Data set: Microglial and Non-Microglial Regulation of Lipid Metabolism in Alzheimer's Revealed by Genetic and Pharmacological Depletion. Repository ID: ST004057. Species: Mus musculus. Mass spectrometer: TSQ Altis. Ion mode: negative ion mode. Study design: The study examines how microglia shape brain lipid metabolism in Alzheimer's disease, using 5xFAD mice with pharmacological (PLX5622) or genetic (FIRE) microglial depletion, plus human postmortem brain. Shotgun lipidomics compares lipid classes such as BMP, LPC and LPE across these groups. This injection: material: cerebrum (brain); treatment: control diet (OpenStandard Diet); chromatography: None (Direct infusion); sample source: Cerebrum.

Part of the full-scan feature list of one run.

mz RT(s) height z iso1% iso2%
548.3 12 1.0e4 - - -
885.1 13 3.5e4 - - -
956.3 13 3.0e4 - - -
923.1 13 2.6e4 - - -
838.2 13 2.5e4 1 83 -
892.2 13 2.2e4 1 86 -
911.2 13 2.1e4 - - -
784.9 13 2.0e4 - - -
970.2 13 1.6e4 - - -
644.1 13 1.4e4 - - -
851.8 13 1.1e4 - - -
568.1 13 9.9e3 - - -
628.0 13 9.4e3 - - -
887.2 14 4.3e4 - - -
834.0 14 4.0e4 - - -
829.3 14 2.1e4 - - -
509.1 14 1.7e4 - - -
752.2 14 1.7e4 - - -
804.2 14 1.4e4 - - -
651.5 14 1.3e4 - - -
640.2 14 1.1e4 - - -
597.2 14 9.4e3 - - -
502.0 14 8.3e3 - - -
858.0 15 3.1e4 - - -
586.5 15 2.9e4 - - -
659.7 15 2.1e4 - - -
911.8 15 2.0e4 - - -
653.4 15 2.0e4 - - -
570.0 15 1.9e4 - - -
564.8 15 1.9e4 - - -
988.5 15 1.8e4 - - -
700.3 15 1.3e4 - - -
894.6 16 2.5e4 - - -
909.3 16 1.6e4 - - -
742.1 16 1.1e4 - - -
955.9 16 9.6e3 - - -
671.9 16 7.7e3 - - -
689.8 16 7.4e3 - - -
871.3 17 2.4e4 - - -
901.3 17 2.3e4 - - -
820.3 17 2.1e4 - - -
940.4 17 2.0e4 - - -
961.7 17 2.0e4 - - -
979.2 17 1.9e4 - - -
968.3 17 1.8e4 - - -
632.5 17 1.5e4 - - -
563.7 17 9.6e3 - - -
942.0 18 3.0e4 - - -
575.4 18 2.6e4 - - -
977.3 18 2.5e4 - - -
859.1 18 2.4e4 - - -
828.1 18 2.2e4 - - -
613.3 18 2.2e4 - - -
918.3 18 2.2e4 - - -
616.2 18 2.1e4 - - -
739.7 18 1.2e4 - - -
560.7 18 7.7e3 - - -
779.3 19 4.2e4 - - -
965.0 19 3.2e4 - - -
950.5 19 3.1e4 - - -
972.5 19 2.8e4 - - -
877.9 19 1.3e4 - - -
723.2 20 5.1e4 - - -
756.3 20 4.4e4 - - -
923.8 20 4.2e4 - - -
908.9 20 3.9e4 - - -
758.8 20 3.5e4 - - -
646.7 20 3.4e4 - - -
821.2 20 3.3e4 - - -
579.1 20 3.2e4 - - -
856.7 20 3.2e4 - - -
731.1 20 2.7e4 - - -
630.5 20 1.6e4 - - -
815.9 20 1.6e4 - - -
565.6 21 5.8e4 - - -
958.7 21 4.3e4 - - -
946.8 21 4.2e4 - - -
848.9 21 4.1e4 - - -
566.4 21 3.8e4 - - -
734.5 21 3.8e4 - - -
923.5 21 3.4e4 - - -
713.3 21 3.4e4 - - -
904.3 21 3.3e4 - - -
782.3 21 3.2e4 - - -
939.5 21 3.0e4 - - -
612.5 21 2.9e4 - - -
728.1 21 2.8e4 - - -
604.4 21 2.7e4 - - -
770.9 22 4.8e4 - - -
769.5 22 4.2e4 - - -
916.4 22 3.8e4 - - -
705.3 22 3.6e4 - - -
983.8 22 3.4e4 - - -
718.4 22 3.4e4 - - -
648.3 22 3.0e4 - - -
898.1 22 2.9e4 - - -
935.3 22 2.9e4 - - -
930.0 22 2.7e4 - - -
595.2 22 2.6e4 - - -
569.1 22 2.5e4 - - -
781.0 22 2.5e4 - - -
992.8 22 2.4e4 - - -
608.6 22 2.3e4 - - -
852.8 22 2.3e4 - - -
531.2 22 2.2e4 - - -
570.5 22 1.8e4 - - -
706.0 22 1.5e4 - - -
921.9 23 4.3e4 - - -
870.4 23 4.2e4 - - -
733.3 23 3.8e4 - - -
973.5 23 3.5e4 - - -
829.6 23 3.5e4 - - -
656.4 23 3.1e4 - - -
953.3 23 3.0e4 - - -
555.2 23 2.9e4 - - -
967.7 23 2.8e4 - - -
936.1 23 2.8e4 - - -
875.1 23 2.7e4 - - -
617.6 23 2.7e4 - - -
971.5 23 2.5e4 - - -
932.6 23 2.1e4 - - -
652.6 23 1.8e4 - - -
907.4 24 6.5e4 - - -
890.6 24 4.8e4 - - -
697.4 24 4.4e4 - - -
949.8 24 4.4e4 - - -
857.8 24 3.9e4 - - -
710.4 24 3.8e4 - - -
909.4 24 3.7e4 - - -
918.0 24 3.5e4 - - -
937.6 24 3.3e4 - - -
897.5 24 3.3e4 - - -
917.1 24 3.2e4 - - -
854.6 24 3.2e4 - - -
954.5 24 3.1e4 - - -
736.0 24 3.0e4 - - -
976.4 24 2.5e4 - - -
534.6 24 2.1e4 - - -
784.5 25 5.7e4 - - -
864.4 25 5.2e4 - - -
588.4 25 4.3e4 - - -
871.6 25 4.1e4 - - -
535.3 25 4.1e4 - - -
993.6 25 3.7e4 - - -
827.4 25 3.7e4 - - -
735.4 25 3.3e4 - - -
995.6 25 3.1e4 - - -
964.5 25 2.9e4 - - -
968.6 25 2.9e4 - - -
715.8 25 2.9e4 - - -
670.4 25 2.7e4 - - -
956.4 25 2.4e4 - - -
882.8 26 4.5e4 - - -
893.5 26 3.9e4 - - -
915.0 26 3.4e4 - - -
930.4 26 2.9e4 - - -
536.2 26 2.8e4 - - -
947.8 26 2.6e4 - - -
975.0 26 2.3e4 - - -
943.5 27 4.4e4 - - -
919.3 27 3.8e4 - - -
902.8 27 3.5e4 1 84 -
900.4 27 3.5e4 - - -
895.1 27 3.4e4 - - -
692.5 27 3.3e4 - - -
602.2 27 2.8e4 - - -
754.2 28 5.4e4 - - -
602.9 28 3.5e4 - - -
735.0 28 3.3e4 - - -
526.4 28 2.9e4 - - -
681.4 28 2.9e4 - - -
969.3 28 2.8e4 - - -
802.7 28 2.8e4 - - -
934.6 28 2.6e4 - - -
926.9 28 2.6e4 - - -
631.3 28 2.5e4 - - -
994.3 28 2.5e4 - - -
585.3 29 4.6e4 - - -
783.4 29 4.4e4 - - -
960.7 29 3.9e4 - - -
806.1 29 3.9e4 - - -
577.3 29 3.7e4 - - -
643.7 29 3.6e4 - - -
869.9 29 3.6e4 - - -
921.3 29 3.5e4 - - -
871.2 29 3.5e4 - - -
976.9 29 3.2e4 - - -
957.4 29 2.6e4 - - -
936.6 29 2.5e4 - - -
818.0 29 2.4e4 - - -
986.0 30 3.4e4 - - -
568.4 30 3.3e4 - - -
951.0 30 3.1e4 - - -
885.0 30 3.0e4 - - -
976.0 30 2.9e4 - - -
955.9 30 2.8e4 1 80 -
868.3 30 2.7e4 - - -
538.1 30 2.5e4 - - -
984.3 30 2.4e4 - - -
960.1 30 2.1e4 - - -
